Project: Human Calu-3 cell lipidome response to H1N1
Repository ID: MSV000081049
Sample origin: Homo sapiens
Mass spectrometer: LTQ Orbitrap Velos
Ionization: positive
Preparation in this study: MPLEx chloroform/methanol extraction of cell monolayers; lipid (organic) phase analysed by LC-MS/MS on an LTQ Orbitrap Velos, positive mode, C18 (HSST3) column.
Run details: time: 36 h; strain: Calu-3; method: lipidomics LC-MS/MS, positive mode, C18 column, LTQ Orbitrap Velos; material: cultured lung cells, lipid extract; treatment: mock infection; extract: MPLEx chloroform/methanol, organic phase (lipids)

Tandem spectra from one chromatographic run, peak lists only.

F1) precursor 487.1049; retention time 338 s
[470.2515,948]; [469.1510,1000]; [468.2326,221]; [457.9521,209]; [456.9402,204]; [455.2670,150]; [451.3806,200]; [450.4229,202]; [443.1670,336]; [431.2029,662]; [428.9720,287]; [428.1724,314]; [427.0674,460]; [426.1415,198]; [404.8150,276]; [402.9352,161]; [401.9126,198]; [389.0625,219]; [384.3294,145]; [371.1910,188]; [185.1680,261]; [184.2079,180]

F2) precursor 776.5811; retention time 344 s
[775.0474,74]; [768.6370,63]; [767.6018,78]; [758.6180,264]; [747.5291,75]; [741.5378,73]; [733.2479,90]; [732.5959,93]; [700.5013,72]; [696.4225,62]; [694.8636,51]; [691.5347,97]; [689.4229,55]; [675.8813,54]; [670.9703,55]; [647.1432,81]; [623.3499,88]; [612.7995,83]; [611.0377,50]; [591.6486,1000]; [351.1269,62]; [315.2009,54]

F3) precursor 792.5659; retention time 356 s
[781.7252,257]; [778.9965,266]; [775.5660,390]; [774.5535,1000]; [763.1368,329]; [756.9318,182]; [756.1587,175]; [745.7985,210]; [732.2500,298]; [724.5541,232]; [718.5568,159]; [707.4794,198]; [705.5968,663]; [694.5293,286]; [678.1182,177]; [672.3142,185]; [607.4976,292]; [605.6216,219]; [595.0072,179]; [547.5933,251]; [511.4520,234]; [445.3954,170]

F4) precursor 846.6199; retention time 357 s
[841.5416,60]; [828.6864,201]; [820.9395,59]; [814.8707,85]; [788.0411,87]; [787.2765,122]; [783.7220,57]; [765.4146,55]; [759.5084,405]; [748.7916,99]; [745.9391,91]; [741.6761,128]; [740.7240,60]; [711.1121,62]; [679.5253,167]; [678.5283,89]; [661.6329,1000]; [579.0554,63]; [564.1638,135]; [562.3204,77]; [498.8389,61]; [421.0410,82]

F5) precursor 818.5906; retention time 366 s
[808.4241,120]; [800.4053,417]; [788.9875,61]; [787.5397,68]; [782.9890,83]; [774.3149,80]; [759.2408,91]; [756.0936,132]; [746.3615,60]; [743.5026,58]; [731.5438,574]; [720.5719,81]; [680.6273,63]; [653.3517,81]; [633.6025,1000]; [559.0945,58]; [505.2068,51]; [497.0995,46]; [492.2549,45]; [353.1193,48]; [341.6505,89]; [292.0893,64]

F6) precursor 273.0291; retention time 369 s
[255.1284,1000]; [246.0048,86]; [245.0856,169]; [237.1210,44]; [231.1148,169]; [230.2836,48]; [227.1675,117]; [215.1266,51]; [213.0336,357]; [212.2719,116]; [193.0586,51]; [191.0476,180]; [188.9565,47]; [185.1711,60]; [165.0507,52]; [160.9976,155]; [157.1692,70]; [151.1787,44]; [147.0848,143]; [127.0589,210]; [113.0667,64]; [106.9082,47]

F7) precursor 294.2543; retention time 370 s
[277.1707,85]; [276.1348,103]; [262.2230,38]; [234.1007,29]; [224.1440,1000]; [212.1668,21]; [195.1180,69]; [154.1275,240]

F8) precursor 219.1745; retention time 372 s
[201.1304,1000]; [191.1334,134]; [177.9147,90]; [176.1107,253]; [175.1366,211]; [173.1066,239]; [171.1574,143]; [163.1340,667]; [161.1492,261]; [160.1295,34]; [159.0344,540]; [145.9471,85]; [145.1516,320]; [140.8585,139]; [136.9819,367]; [135.0249,219]; [105.0870,65]; [69.0744,81]

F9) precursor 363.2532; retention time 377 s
[346.1385,88]; [345.0829,339]; [327.3962,25]; [322.0146,27]; [321.2764,22]; [319.0179,57]; [317.3043,30]; [304.9471,48]; [303.0825,47]; [280.9607,212]; [276.2043,25]; [275.1815,64]; [265.1263,232]; [247.0715,1000]; [148.9959,152]; [99.0863,270]

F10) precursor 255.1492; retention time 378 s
[238.9998,558]; [238.1684,95]; [237.1273,1000]; [223.1293,49]; [219.1961,197]; [214.2032,25]; [213.1409,64]; [211.0335,39]; [209.1330,70]; [199.0305,88]; [195.1240,159]; [183.1176,23]; [181.1342,45]; [177.0616,24]; [171.1749,36]; [163.2137,34]; [161.0441,25]; [144.9885,22]; [137.1371,39]; [133.0830,76]; [120.9780,22]; [104.9937,194]

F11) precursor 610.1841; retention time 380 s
[418.9950,69]; [415.0371,76]; [400.9848,142]; [355.0697,1000]; [344.9760,62]; [299.0615,205]; [285.0095,383]; [281.0509,152]; [266.9996,57]; [239.0946,118]; [225.0429,24]; [221.0841,336]; [167.0550,37]; [149.0448,205]

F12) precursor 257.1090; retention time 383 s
[240.9970,717]; [240.0780,169]; [239.1534,736]; [229.1885,187]; [226.9741,1000]; [224.8808,452]; [221.1467,54]; [215.9619,102]; [213.0703,62]; [211.2065,78]; [207.1033,58]; [201.1968,66]; [197.0949,175]; [195.0174,44]; [187.1743,56]; [182.9929,67]; [181.0966,87]; [175.1821,47]; [161.0819,347]; [159.1602,151]; [139.0538,50]; [117.0101,92]

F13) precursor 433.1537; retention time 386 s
[415.1243,33]; [377.0964,670]; [335.3571,32]; [322.8941,578]; [320.9527,1000]; [318.9239,98]; [279.0756,178]; [244.9830,91]; [227.0742,26]; [223.0288,56]; [215.1524,46]; [211.0036,66]; [208.9103,60]

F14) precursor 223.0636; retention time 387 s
[223.0636,1000]; [210.9905,10]; [209.0112,290]; [207.0320,457]; [205.1583,18]; [205.1005,26]; [196.9638,10]; [164.9577,17]; [145.0646,48]; [134.0269,21]; [131.0494,10]; [121.1012,9]; [117.0699,14]; [105.0335,459]

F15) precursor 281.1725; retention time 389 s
[263.1875,1000]; [253.2653,171]; [249.1399,131]; [245.2290,605]; [239.1230,62]; [237.1221,267]; [235.0670,274]; [225.1376,48]; [222.9698,97]; [221.1884,85]; [219.8968,53]; [217.0966,126]; [205.1335,56]; [197.9691,72]; [192.9872,56]; [189.1781,67]; [182.1299,280]; [178.0941,54]; [169.0007,100]; [149.1748,57]; [139.0802,71]; [105.1122,309]

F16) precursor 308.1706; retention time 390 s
[290.2102,71]; [290.1747,44]; [281.9567,27]; [276.1375,34]; [266.9882,98]; [238.1546,131]; [238.0794,1000]; [224.9787,61]; [207.0154,23]; [168.0762,71]; [164.0011,34]; [162.0223,38]; [156.0751,38]; [152.1068,67]; [152.0941,25]; [147.0040,31]; [122.0959,41]

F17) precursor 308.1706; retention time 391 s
[291.2293,303]; [290.2506,559]; [280.2226,71]; [276.1337,196]; [263.9110,121]; [249.1312,70]; [248.2056,231]; [247.1841,93]; [245.9799,297]; [243.2346,49]; [238.1690,1000]; [233.0603,292]; [226.1584,66]; [224.0910,66]; [223.0428,63]; [208.1766,68]; [207.0760,49]; [190.8650,102]; [179.1247,83]; [164.1277,103]; [117.0454,228]; [99.1040,84]

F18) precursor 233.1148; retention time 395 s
[233.1143,1000]; [215.1421,14]; [205.1006,23]; [177.0904,5]; [173.1312,5]; [163.0746,8]; [105.0339,6]

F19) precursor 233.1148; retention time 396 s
[216.9216,43]; [216.0366,177]; [215.0968,1000]; [201.1800,47]; [198.0403,36]; [191.0197,209]; [186.9938,181]; [178.0775,51]; [177.1653,145]; [175.1178,286]; [173.0135,91]; [171.0450,107]; [167.2135,31]; [163.1700,31]; [151.0109,51]; [149.1382,168]; [133.0578,38]; [129.9426,98]; [129.0510,54]; [123.0445,49]; [109.0985,39]; [99.1312,47]

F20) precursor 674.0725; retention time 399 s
[370.0128,34]; [369.0045,225]; [324.0068,104]; [323.0190,836]; [322.9865,107]; [306.9809,40]; [305.9718,96]; [295.0210,103]; [279.0270,161]; [277.0114,1000]; [266.9898,46]; [251.0316,81]; [249.0170,123]; [248.9774,32]; [245.0590,41]; [235.9859,69]; [222.9353,217]; [219.9770,124]; [192.9661,81]; [162.9923,116]; [147.0757,30]; [142.0321,47]

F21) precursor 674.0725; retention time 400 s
[664.7794,20]; [656.2520,108]; [655.3360,20]; [646.8026,31]; [629.9263,45]; [589.2105,22]; [545.1320,31]; [370.0672,26]; [368.9645,1000]; [324.0019,29]; [323.0002,129]; [279.0204,29]

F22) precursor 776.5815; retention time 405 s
[773.5594,57]; [771.0980,52]; [767.2305,67]; [759.5577,138]; [744.5057,104]; [733.2302,78]; [716.1063,106]; [703.3531,66]; [702.3866,60]; [700.3767,53]; [693.1945,55]; [688.0459,78]; [678.5969,141]; [676.6519,61]; [653.7833,86]; [629.3311,101]; [628.5645,64]; [591.7136,1000]; [573.7887,58]; [496.2791,54]; [453.3473,48]; [184.0294,56]

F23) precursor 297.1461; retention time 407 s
[280.1064,28]; [279.1741,1000]; [265.1551,48]; [261.2561,61]; [251.1398,25]; [243.2970,23]; [241.0441,25]; [238.1522,26]; [237.0363,60]; [234.9219,28]; [219.0492,63]; [181.1903,29]; [105.0519,21]

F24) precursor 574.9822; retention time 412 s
[558.4600,54]; [557.4165,244]; [556.4478,132]; [539.2921,57]; [531.1215,47]; [517.1572,31]; [516.0415,39]; [515.1465,102]; [513.0392,33]; [498.1144,40]; [497.0384,328]; [490.0530,35]; [477.0050,49]; [429.0929,38]; [397.0093,34]; [346.9720,75]; [318.9440,1000]; [286.8928,37]; [255.0075,43]; [240.9848,69]; [224.9169,174]; [192.9644,31]

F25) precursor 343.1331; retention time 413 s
[343.1308,731]; [329.2352,40]; [326.9957,36]; [325.1228,66]; [318.7154,43]; [315.1735,70]; [315.0918,45]; [287.1045,55]; [287.0670,73]; [243.0996,95]; [240.2315,228]; [221.0972,84]; [211.9219,38]; [181.1326,87]; [175.1111,95]; [173.0965,35]; [143.0109,64]; [140.0452,45]; [137.0015,36]; [121.0285,56]; [106.0369,108]; [105.0336,1000]

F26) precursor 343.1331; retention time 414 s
[326.0513,380]; [325.0719,1000]; [313.0917,33]; [311.1229,91]; [307.2942,102]; [301.0926,46]; [299.0144,94]; [297.1460,62]; [287.1030,214]; [283.1281,72]; [273.2259,37]; [269.2116,35]; [252.9781,50]; [243.0449,243]; [240.2441,105]; [239.1560,39]; [231.0694,35]; [225.1142,49]; [223.2185,78]; [221.1265,332]; [197.0632,41]; [105.0775,115]

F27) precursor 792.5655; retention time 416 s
[785.7996,104]; [775.5865,362]; [774.6466,239]; [770.7555,133]; [766.9678,184]; [765.7686,239]; [764.4552,156]; [756.7933,112]; [733.1339,169]; [732.3430,116]; [730.7384,100]; [727.6176,119]; [706.2716,127]; [705.4114,163]; [686.4369,90]; [665.4714,83]; [660.3677,103]; [645.8939,109]; [607.6176,1000]; [606.6559,144]; [582.3248,84]; [523.9485,79]

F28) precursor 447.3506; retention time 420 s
[431.0674,224]; [430.2094,165]; [429.1439,412]; [420.2227,47]; [416.3293,56]; [413.3012,44]; [410.9981,68]; [405.1795,71]; [403.0179,161]; [391.0573,86]; [389.0761,66]; [387.9731,67]; [387.0742,232]; [369.8087,59]; [362.0666,94]; [343.0681,133]; [331.0851,64]; [307.0152,435]; [300.9434,45]; [289.1778,1000]; [141.0518,389]; [99.0596,95]

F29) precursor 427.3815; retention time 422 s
[410.1219,26]; [409.1765,56]; [367.0605,27]; [287.1187,254]; [269.1266,1000]; [141.0837,23]; [128.9651,123]; [110.9690,31]

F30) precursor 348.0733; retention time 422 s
[348.0700,116]; [136.0617,1000]; [119.0855,32]

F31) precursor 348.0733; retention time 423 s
[331.1949,47]; [330.1190,54]; [228.2292,27]; [136.0106,1000]

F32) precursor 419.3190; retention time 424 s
[409.8300,25]; [403.0898,27]; [402.1711,143]; [401.1793,250]; [384.2389,52]; [383.3745,62]; [375.1392,29]; [374.2460,37]; [373.1455,23]; [363.1295,26]; [360.9773,90]; [360.0351,107]; [359.0449,76]; [333.9963,29]; [293.1296,397]; [279.2662,30]; [275.1037,1000]; [265.2133,52]; [149.0352,114]; [127.0576,432]; [85.0864,90]; [71.0620,42]

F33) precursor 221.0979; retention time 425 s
[221.0960,1000]; [203.1790,9]; [203.0853,63]; [193.1011,191]; [179.1065,8]; [178.0777,21]; [175.0862,6]; [165.0546,6]; [161.1327,7]; [161.0301,7]; [143.0492,94]; [121.1015,5]; [118.9837,14]; [115.0543,93]; [105.0336,75]; [91.0540,9]

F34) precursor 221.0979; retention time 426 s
[203.0602,1000]; [193.1108,184]; [185.1128,26]; [177.0534,23]; [165.1589,39]; [164.1516,46]; [163.0215,44]; [161.0512,45]; [153.0928,23]; [149.1376,164]; [142.8794,50]; [137.1087,53]; [125.0131,21]; [85.0464,25]

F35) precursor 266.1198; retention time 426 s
[266.1175,1000]; [235.0979,22]; [234.0911,609]; [224.9786,337]; [223.9780,142]; [221.0956,16]; [206.0960,147]; [188.0703,44]; [105.0333,13]

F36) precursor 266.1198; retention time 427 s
[256.7210,42]; [249.1171,376]; [248.1232,1000]; [238.1278,60]; [234.1274,216]; [232.9855,37]; [225.2034,64]; [223.0815,36]; [222.0250,135]; [220.1390,39]; [218.0858,54]; [210.0265,48]; [207.1064,137]; [206.0645,227]; [205.0472,60]; [180.9065,45]; [164.1676,46]; [138.0296,39]; [135.0264,45]; [134.0507,34]; [123.1535,33]; [122.0934,39]

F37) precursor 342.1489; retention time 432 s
[325.0848,1000]; [324.0836,172]; [282.0624,41]; [236.2387,64]; [221.1349,57]; [104.9653,150]

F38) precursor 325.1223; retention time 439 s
[308.2329,649]; [307.2068,269]; [297.2556,73]; [289.2520,52]; [281.1109,22]; [269.1258,27]; [267.2107,27]; [265.1469,58]; [247.1418,55]; [226.0302,108]; [221.0543,193]; [219.1889,65]; [213.0180,21]; [208.1420,134]; [205.0599,616]; [193.1286,30]; [105.0113,1000]

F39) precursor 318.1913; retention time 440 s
[302.0923,32]; [301.1174,1000]; [300.1583,794]; [290.1801,38]; [286.8522,52]; [276.1184,32]; [274.0889,64]; [272.1990,87]; [271.1729,33]; [260.1100,29]; [259.1230,104]; [257.9816,133]; [255.1600,60]; [246.0478,38]; [245.1681,31]; [244.2916,40]; [229.9652,31]; [208.9892,163]; [199.2044,39]; [183.2304,57]; [180.1355,36]; [113.0989,66]

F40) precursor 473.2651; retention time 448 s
[462.1711,160]; [456.0655,360]; [455.1471,1000]; [453.0144,160]; [443.8416,161]; [441.2822,191]; [436.9674,289]; [429.9916,159]; [428.9365,412]; [417.1643,151]; [415.4508,185]; [413.3407,365]; [410.9723,198]; [409.8350,120]; [407.1952,203]; [388.0045,279]; [383.9861,169]; [375.1684,409]; [343.1166,187]; [341.3147,171]; [272.0987,135]; [226.1154,134]

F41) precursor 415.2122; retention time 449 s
[398.0385,22]; [397.1661,135]; [383.0912,31]; [370.9596,25]; [355.0716,24]; [295.0337,301]; [279.0692,46]; [277.1161,63]; [247.1396,52]; [132.9724,57]; [126.9641,71]; [119.0329,1000]

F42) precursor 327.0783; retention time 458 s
[309.8727,21]; [309.0992,227]; [295.1841,35]; [291.1624,22]; [283.1036,61]; [282.1918,23]; [281.2534,49]; [271.3276,22]; [268.2883,28]; [267.0706,69]; [253.2034,79]; [250.9730,1000]; [239.2321,26]; [235.1107,37]; [231.1714,29]; [223.0616,142]; [207.1703,87]; [205.1315,93]; [177.1595,24]; [174.9716,119]; [133.0320,23]; [105.0632,261]

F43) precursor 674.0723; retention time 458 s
[369.0049,61]; [324.0075,68]; [323.0182,795]; [306.9808,68]; [295.0224,208]; [279.0279,143]; [277.0117,1000]; [266.9909,257]; [265.9827,67]; [261.0179,59]; [251.0329,239]; [250.0262,62]; [249.0167,199]; [248.9773,61]; [235.9850,151]; [223.9434,54]; [222.9356,368]; [219.9775,373]; [208.9968,61]; [192.9667,406]; [162.9929,269]; [142.0322,96]

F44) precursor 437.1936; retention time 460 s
[437.1927,1000]; [212.9463,26]; [210.9496,39]; [98.9841,163]

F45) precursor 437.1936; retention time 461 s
[420.1354,93]; [419.2296,463]; [407.2977,40]; [406.0370,30]; [405.2224,30]; [401.2947,61]; [396.3517,37]; [394.9011,107]; [381.3869,67]; [377.1830,123]; [356.9848,59]; [339.1341,39]; [326.9686,140]; [324.9272,1000]; [323.8255,32]; [322.9603,858]; [303.1548,54]; [280.1926,43]; [273.0308,30]; [212.9630,74]; [210.9442,121]; [177.0614,39]

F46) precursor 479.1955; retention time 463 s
[479.1933,178]; [461.2556,26]; [449.1924,53]; [424.1015,40]; [423.1111,1000]; [369.1452,176]

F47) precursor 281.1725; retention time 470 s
[263.1149,1000]; [252.1627,22]; [249.1459,38]; [245.2282,92]; [239.9114,24]; [237.0929,33]; [235.1161,49]; [225.2139,37]; [223.0782,27]; [221.8258,21]; [220.8754,29]; [209.1577,36]; [193.2386,37]; [181.0011,25]; [169.0829,73]; [161.0290,28]; [151.1173,33]; [149.0597,33]; [147.1240,62]; [135.0420,32]; [105.0682,67]

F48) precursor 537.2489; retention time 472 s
[479.1949,434]; [423.1293,74]; [416.0368,383]; [415.0378,141]; [403.1445,311]; [369.1823,86]; [360.0268,101]; [359.1555,148]; [345.9778,170]; [344.9761,94]; [342.0199,62]; [300.0618,479]; [299.0613,476]; [283.0510,159]; [282.0511,398]; [281.0508,415]; [222.0853,60]; [184.0724,121]; [167.0564,91]; [150.0439,102]; [149.0447,434]; [147.0804,1000]

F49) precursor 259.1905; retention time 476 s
[241.1947,293]; [241.1573,247]; [241.1193,181]; [236.8802,218]; [234.9601,349]; [234.8892,174]; [217.1215,241]; [203.0606,694]; [195.1175,415]; [180.0933,362]; [172.8262,171]; [161.0354,247]; [149.0557,220]; [147.0203,309]; [119.8446,175]; [105.1102,1000]; [104.1069,529]

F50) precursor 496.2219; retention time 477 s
[440.1314,929]; [439.1277,216]; [384.0717,39]; [370.1859,1000]; [369.1826,121]; [364.0177,59]; [340.1788,31]; [336.0212,32]; [314.1230,449]; [313.1196,155]; [311.2580,133]; [284.1123,127]; [283.1087,48]; [228.0498,35]; [209.0575,58]; [195.0414,128]; [184.0736,31]; [182.0295,85]; [181.0259,286]; [179.0467,94]; [127.0153,106]; [104.1070,88]

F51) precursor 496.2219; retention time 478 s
[479.2229,114]; [478.2223,163]; [466.3542,25]; [440.1306,1000]; [439.1389,214]; [438.5042,26]; [435.1146,26]; [370.1632,147]; [311.1873,188]

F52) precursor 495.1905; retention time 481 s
[439.1042,1000]; [369.1479,150]

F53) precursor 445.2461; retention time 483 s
[436.8520,117]; [430.2645,100]; [429.1850,657]; [428.2965,457]; [427.1656,1000]; [426.5136,251]; [418.1159,192]; [401.1364,238]; [400.4569,107]; [399.1891,274]; [387.1694,114]; [385.9636,315]; [385.1047,498]; [383.1192,106]; [382.0892,141]; [369.0260,129]; [347.1799,110]; [326.4005,100]; [309.0903,179]; [255.0125,133]; [235.2288,119]; [162.0194,88]

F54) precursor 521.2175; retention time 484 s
[512.1943,85]; [504.2090,723]; [503.2644,1000]; [486.3817,80]; [485.3129,116]; [480.0901,58]; [477.6621,101]; [465.1534,337]; [463.2264,196]; [462.4398,150]; [461.1664,197]; [459.1951,141]; [435.2785,98]; [423.3407,66]; [422.0468,71]; [403.2340,96]; [391.1158,64]; [374.8754,143]; [369.3336,87]; [320.7576,114]; [265.2965,57]; [175.1614,58]

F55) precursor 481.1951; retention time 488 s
[481.2012,1000]; [425.1385,681]; [424.1354,290]; [423.1304,39]; [371.1882,540]; [370.1856,221]; [369.1822,134]; [315.1250,158]; [314.1229,144]; [313.1195,80]; [285.1140,44]; [284.1111,48]; [283.1089,25]; [194.0652,23]; [193.0622,41]; [183.0299,36]; [182.0292,49]; [181.0258,131]; [179.0464,45]; [164.0550,34]; [163.0518,61]; [111.0205,52]

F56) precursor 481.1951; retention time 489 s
[464.1390,662]; [463.1190,75]; [425.1267,524]; [424.1365,1000]; [423.1422,210]; [371.1708,91]; [370.1808,196]; [369.2401,49]

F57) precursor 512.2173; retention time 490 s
[512.2158,191]; [503.4046,85]; [495.2670,623]; [494.3181,1000]; [485.2065,31]; [477.2570,37]; [471.1694,50]; [468.4938,27]; [467.5051,40]; [454.3629,28]; [453.0343,31]; [452.1183,59]; [450.0194,47]; [439.9270,22]; [428.9223,26]; [425.0010,22]; [402.4310,57]; [383.1859,22]; [366.1435,29]; [288.8195,24]; [258.2096,30]; [184.0907,353]

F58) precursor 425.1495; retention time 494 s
[415.7109,171]; [408.2489,505]; [407.3257,1000]; [406.3765,277]; [391.3095,118]; [390.2842,121]; [389.1175,147]; [383.9088,153]; [382.1366,169]; [367.1149,312]; [366.0590,145]; [365.2093,513]; [353.2305,124]; [351.2918,190]; [343.0082,128]; [327.1690,129]; [325.1071,214]; [321.2251,165]; [315.2045,117]; [257.1561,190]; [249.1945,135]; [235.0949,138]

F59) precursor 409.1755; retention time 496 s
[392.3370,37]; [391.1454,121]; [381.2563,43]; [378.0648,94]; [377.1302,427]; [352.9918,1000]; [352.0632,419]; [351.2707,72]; [350.3817,125]; [331.1777,387]; [324.1718,71]; [298.1612,54]

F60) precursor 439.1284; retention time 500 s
[421.2001,44]; [383.0512,172]; [313.0650,1000]; [283.0821,74]; [195.0043,104]; [178.9337,32]

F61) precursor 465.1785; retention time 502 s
[465.1734,307]; [447.1699,42]; [433.1539,984]; [409.1082,456]; [408.1048,113]; [387.1928,593]; [377.0912,401]; [369.1823,146]; [353.0441,100]; [352.0428,58]; [331.1303,1000]; [321.0286,68]; [313.1198,46]; [277.0125,107]; [276.0114,67]; [275.0081,77]; [231.0781,27]; [181.0259,46]; [179.0467,29]; [175.0153,29]; [147.0206,28]; [117.0100,61]

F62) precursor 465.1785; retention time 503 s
[447.1453,22]; [433.1227,999]; [409.0839,1000]; [408.1255,250]; [407.1028,38]; [387.7876,26]; [387.1207,677]; [377.0732,31]; [331.0726,30]

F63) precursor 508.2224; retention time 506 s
[491.3772,80]; [490.2170,249]; [489.4439,34]; [478.1644,57]; [473.1237,25]; [471.9636,95]; [465.0169,28]; [464.0646,51]; [463.1288,1000]; [460.1867,38]; [450.0270,32]; [449.3637,34]; [448.5432,95]; [445.0901,24]; [427.9951,23]; [423.1000,31]; [409.9241,32]; [372.9156,26]; [122.1643,61]
